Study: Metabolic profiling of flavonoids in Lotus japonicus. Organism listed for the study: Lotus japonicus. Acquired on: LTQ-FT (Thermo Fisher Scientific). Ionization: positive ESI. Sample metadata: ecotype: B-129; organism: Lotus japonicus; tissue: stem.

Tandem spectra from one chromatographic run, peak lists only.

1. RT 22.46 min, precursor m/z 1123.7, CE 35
ion 1065.6: 100
ion 1066.6: 61
ion 1067.8: 24
ion 1105.6: 24
ion 1106.7: 15
ion 994.5: 9
ion 1107.7: 6
ion 995.5: 5
ion 1095.6: 5

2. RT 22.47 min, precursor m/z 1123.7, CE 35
ion 1065.6: 100
ion 1066.6: 59
ion 1105.7: 23
ion 1067.6: 19
ion 1106.7: 14
ion 994.6: 7
ion 1107.7: 5
ion 995.6: 5
ion 1095.5: 4

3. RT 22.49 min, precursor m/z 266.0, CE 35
ion 249.0: 100

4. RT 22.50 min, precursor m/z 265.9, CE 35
ion 249.0: 100

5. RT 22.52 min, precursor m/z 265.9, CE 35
ion 249.1: 100

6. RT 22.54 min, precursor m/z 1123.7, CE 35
ion 1065.6: 100
ion 1066.7: 60
ion 1105.6: 21
ion 1067.7: 18
ion 1106.7: 14
ion 994.6: 7
ion 1107.7: 5

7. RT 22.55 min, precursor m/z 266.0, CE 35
ion 249.1: 100

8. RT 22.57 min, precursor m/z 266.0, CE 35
ion 249.0: 100

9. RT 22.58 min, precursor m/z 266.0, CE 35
ion 249.1: 100

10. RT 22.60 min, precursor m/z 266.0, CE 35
ion 249.1: 100

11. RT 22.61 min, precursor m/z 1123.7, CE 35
ion 1065.6: 100
ion 1066.7: 61
ion 1067.7: 23
ion 1105.6: 22
ion 1106.7: 15
ion 994.5: 6
ion 1107.8: 5
ion 1037.6: 4

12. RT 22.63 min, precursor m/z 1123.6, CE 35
ion 1065.6: 100
ion 1066.6: 55
ion 1105.6: 21
ion 1067.7: 18
ion 1106.7: 18
ion 994.6: 7
ion 995.7: 5

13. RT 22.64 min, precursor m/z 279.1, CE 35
ion 262.1: 100
ion 180.0: 85
ion 162.8: 38
ion 145.0: 16
ion 234.8: 12
ion 263.2: 8
ion 181.1: 4

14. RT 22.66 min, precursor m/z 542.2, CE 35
ion 411.7: 100
ion 281.3: 4
ion 410.5: 4

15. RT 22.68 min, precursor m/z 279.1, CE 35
ion 262.0: 100
ion 180.0: 82
ion 162.9: 34
ion 145.0: 15
ion 234.8: 13
ion 263.1: 7
ion 162.3: 5

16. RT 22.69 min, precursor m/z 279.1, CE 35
ion 262.0: 100
ion 180.0: 77
ion 162.9: 36
ion 234.8: 16
ion 145.1: 13
ion 263.1: 11
ion 181.2: 7

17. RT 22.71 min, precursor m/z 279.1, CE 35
ion 262.1: 100
ion 180.1: 83
ion 163.0: 24
ion 145.0: 14
ion 234.8: 10
ion 263.2: 8
ion 162.4: 6
ion 181.1: 5

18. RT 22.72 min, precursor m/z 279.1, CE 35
ion 262.1: 100
ion 180.1: 85
ion 162.9: 41
ion 144.9: 16
ion 234.8: 11
ion 263.2: 9

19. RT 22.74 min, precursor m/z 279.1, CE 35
ion 262.1: 100
ion 180.1: 89
ion 162.9: 44
ion 145.0: 17
ion 234.8: 14
ion 263.2: 12
ion 181.2: 5

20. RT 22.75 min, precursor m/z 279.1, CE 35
ion 180.0: 100
ion 262.1: 100
ion 162.9: 42
ion 234.8: 18
ion 145.0: 18
ion 263.2: 10
ion 181.1: 5

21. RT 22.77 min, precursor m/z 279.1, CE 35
ion 262.1: 100
ion 180.1: 95
ion 163.0: 51
ion 234.9: 20
ion 145.0: 18
ion 263.2: 10
ion 181.2: 6

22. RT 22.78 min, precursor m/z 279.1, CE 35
ion 262.1: 100
ion 180.0: 90
ion 162.9: 44
ion 145.1: 17
ion 234.9: 14
ion 263.2: 12

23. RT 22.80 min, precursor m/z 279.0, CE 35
ion 262.1: 100
ion 180.0: 94
ion 163.0: 39
ion 235.0: 21
ion 145.0: 18
ion 263.2: 13
ion 261.5: 12
ion 181.1: 6

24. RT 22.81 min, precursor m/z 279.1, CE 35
ion 262.1: 100
ion 180.2: 82
ion 163.0: 47
ion 145.0: 16
ion 234.8: 15
ion 263.1: 10

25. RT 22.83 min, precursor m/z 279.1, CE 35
ion 262.1: 100
ion 180.1: 98
ion 162.9: 44
ion 234.9: 19
ion 145.1: 18
ion 263.1: 8
ion 181.2: 6
ion 127.1: 4

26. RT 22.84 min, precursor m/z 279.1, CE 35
ion 262.1: 100
ion 180.0: 79
ion 163.0: 31
ion 145.0: 14
ion 234.8: 11
ion 263.2: 9
ion 162.3: 6

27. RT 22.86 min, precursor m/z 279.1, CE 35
ion 180.0: 100
ion 262.1: 99
ion 162.9: 46
ion 145.0: 16
ion 234.8: 14
ion 263.2: 11
ion 181.1: 4

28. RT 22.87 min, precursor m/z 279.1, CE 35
ion 262.1: 100
ion 180.2: 82
ion 162.9: 39
ion 234.9: 13
ion 145.1: 11
ion 263.2: 11

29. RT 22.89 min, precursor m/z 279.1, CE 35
ion 262.1: 100
ion 180.0: 93
ion 162.9: 39
ion 145.1: 16
ion 235.0: 12
ion 263.2: 7
ion 181.1: 5

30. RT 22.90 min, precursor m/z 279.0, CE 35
ion 262.1: 100
ion 180.0: 87
ion 162.8: 42
ion 145.0: 20
ion 234.9: 14
ion 263.2: 9
ion 181.2: 5
ion 261.1: 5

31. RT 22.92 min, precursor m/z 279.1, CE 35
ion 262.0: 100
ion 180.0: 74
ion 163.0: 36
ion 145.0: 15
ion 234.8: 15
ion 263.1: 11
ion 162.4: 8
ion 181.1: 4

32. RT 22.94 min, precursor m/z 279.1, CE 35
ion 262.1: 100
ion 180.0: 97
ion 162.9: 47
ion 145.0: 17
ion 234.8: 16
ion 263.2: 11
ion 181.1: 6

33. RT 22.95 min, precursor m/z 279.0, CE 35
ion 262.1: 100
ion 180.1: 98
ion 162.9: 49
ion 144.9: 18
ion 234.8: 17
ion 261.5: 14
ion 263.3: 10
ion 181.2: 4
ion 126.9: 4

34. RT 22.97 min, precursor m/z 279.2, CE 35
ion 262.1: 100
ion 180.0: 89
ion 162.9: 38
ion 234.8: 16
ion 144.9: 16
ion 263.2: 9

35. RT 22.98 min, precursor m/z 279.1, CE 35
ion 262.1: 100
ion 180.0: 93
ion 162.9: 42
ion 145.0: 19
ion 234.9: 17
ion 263.1: 8
ion 181.1: 4

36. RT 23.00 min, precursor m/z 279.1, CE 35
ion 262.1: 100
ion 180.1: 74
ion 162.9: 38
ion 144.9: 12
ion 234.9: 12
ion 263.2: 11

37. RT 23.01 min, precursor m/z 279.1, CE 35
ion 262.1: 100
ion 180.0: 76
ion 162.8: 40
ion 145.0: 16
ion 234.8: 14
ion 263.1: 9
ion 181.0: 4

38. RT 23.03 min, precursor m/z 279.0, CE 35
ion 262.1: 100
ion 180.0: 86
ion 162.9: 40
ion 145.0: 17
ion 234.8: 16
ion 263.1: 11
ion 261.3: 8
ion 162.3: 4

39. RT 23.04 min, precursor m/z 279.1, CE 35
ion 262.1: 100
ion 180.0: 92
ion 163.0: 36
ion 145.0: 18
ion 261.2: 14
ion 234.8: 13
ion 263.2: 9
ion 162.4: 6
ion 181.1: 5

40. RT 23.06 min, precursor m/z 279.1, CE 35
ion 180.0: 100
ion 262.1: 98
ion 163.0: 42
ion 145.0: 20
ion 261.3: 17
ion 234.8: 16
ion 263.1: 10
ion 162.3: 6
ion 181.0: 5

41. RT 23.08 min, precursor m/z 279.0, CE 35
ion 262.0: 100
ion 180.0: 74
ion 162.9: 38
ion 145.0: 16
ion 234.8: 15
ion 263.2: 8

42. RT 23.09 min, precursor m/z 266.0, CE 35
ion 249.1: 100

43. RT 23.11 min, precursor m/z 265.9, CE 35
ion 249.1: 100

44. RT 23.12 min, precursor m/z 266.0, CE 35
ion 249.1: 100

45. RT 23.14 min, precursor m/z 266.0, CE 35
ion 249.0: 100

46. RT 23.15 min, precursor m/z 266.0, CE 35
ion 249.0: 100

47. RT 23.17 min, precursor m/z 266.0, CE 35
ion 249.0: 100

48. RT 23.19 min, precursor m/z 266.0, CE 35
ion 249.1: 100

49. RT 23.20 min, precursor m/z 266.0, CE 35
ion 249.0: 100

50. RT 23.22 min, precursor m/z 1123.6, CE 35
ion 1065.6: 100
ion 1066.6: 57
ion 1105.6: 23
ion 1067.7: 16
ion 1106.7: 14
ion 994.6: 7

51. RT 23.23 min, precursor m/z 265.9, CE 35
ion 249.0: 100

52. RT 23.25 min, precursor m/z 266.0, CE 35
ion 249.1: 100

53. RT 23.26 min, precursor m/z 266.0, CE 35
ion 249.1: 100

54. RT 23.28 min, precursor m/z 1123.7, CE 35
ion 1065.6: 100
ion 1066.6: 59
ion 1105.7: 22
ion 1067.7: 18
ion 1106.7: 15
ion 994.6: 7
ion 1107.6: 5
ion 995.6: 5

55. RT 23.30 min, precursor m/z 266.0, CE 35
ion 249.1: 100

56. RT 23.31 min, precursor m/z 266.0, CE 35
ion 249.1: 100

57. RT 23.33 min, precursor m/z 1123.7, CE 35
ion 1065.6: 100
ion 1066.6: 67
ion 1105.6: 21
ion 1067.7: 19
ion 1106.6: 16
ion 994.5: 7
ion 1107.8: 6
ion 995.6: 4
ion 1037.6: 4

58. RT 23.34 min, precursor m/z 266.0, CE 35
ion 249.1: 100

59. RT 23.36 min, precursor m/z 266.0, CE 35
ion 249.1: 100

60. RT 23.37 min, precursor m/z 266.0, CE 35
ion 249.0: 100

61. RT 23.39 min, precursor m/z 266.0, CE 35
ion 249.1: 100

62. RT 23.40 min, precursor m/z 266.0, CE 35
ion 249.0: 100

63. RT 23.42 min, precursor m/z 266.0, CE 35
ion 249.1: 100
